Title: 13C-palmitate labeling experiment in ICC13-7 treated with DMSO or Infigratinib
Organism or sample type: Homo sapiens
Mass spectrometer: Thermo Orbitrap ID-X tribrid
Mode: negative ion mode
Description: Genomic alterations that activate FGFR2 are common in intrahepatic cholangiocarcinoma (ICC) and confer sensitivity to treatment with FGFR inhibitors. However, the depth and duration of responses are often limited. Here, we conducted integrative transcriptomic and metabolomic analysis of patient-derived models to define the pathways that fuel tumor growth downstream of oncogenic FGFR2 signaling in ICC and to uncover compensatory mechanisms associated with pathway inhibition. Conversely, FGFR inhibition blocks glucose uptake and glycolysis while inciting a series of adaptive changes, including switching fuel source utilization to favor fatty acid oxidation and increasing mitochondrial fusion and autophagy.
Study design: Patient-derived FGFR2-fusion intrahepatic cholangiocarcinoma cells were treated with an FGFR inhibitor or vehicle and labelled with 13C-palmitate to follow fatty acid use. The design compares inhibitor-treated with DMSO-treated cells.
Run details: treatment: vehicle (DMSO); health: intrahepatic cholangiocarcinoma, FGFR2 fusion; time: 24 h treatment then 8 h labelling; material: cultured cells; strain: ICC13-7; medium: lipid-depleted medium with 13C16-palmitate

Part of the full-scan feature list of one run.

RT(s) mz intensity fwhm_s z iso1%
1619 144.975 1.8e5 17 - -
1621 78.959 1.7e5 11 - -
1622 172.958 1.0e5 5 - -
1624 94.981 1.6e6 11 - -
1624 100.986 7.9e5 8 - -
1624 175.043 5.9e5 8 - -
1624 76.970 5.9e5 11 - -
1624 90.971 5.3e5 27 - -
1624 105.000 2.3e5 11 - -
1624 194.906 1.8e5 14 - -
1625 144.975 1.7e5 8 1 0
1626 100.986 7.6e5 8 - -
1626 175.043 5.3e5 5 - -
1627 156.943 1.6e5 8 - -
1627 172.958 1.0e5 11 - -
1629 94.981 1.6e6 11 1 0
1629 212.075 8.1e5 11 - -
1629 175.043 6.1e5 14 - -
1629 116.929 2.5e5 11 - -
1629 144.975 1.8e5 8 1 0
1629 166.957 1.3e5 11 - -
1630 175.043 2.6e5 5 - -
1630 144.975 1.7e5 11 1 0
1630 194.906 1.1e5 11 - -
1630 116.928 1.1e5 5 - -
1632 116.929 2.5e5 8 - -
1633 100.986 2.2e5 8 - -
1633 144.975 1.8e5 11 - -
1635 94.981 1.7e6 11 - -
1635 105.000 2.1e5 6 - -
1635 100.986 7.8e5 11 - -
1635 175.043 6.6e5 19 1 5
1635 116.928 1.1e5 10 - -
1635 122.967 1.0e5 11 - -
1638 100.986 2.2e5 5 - -
1638 144.975 1.7e5 11 - -
1640 94.981 1.6e6 11 - -
1640 76.970 6.0e5 14 - -
1640 116.929 2.5e5 11 - -
1640 105.000 2.0e5 8 - -
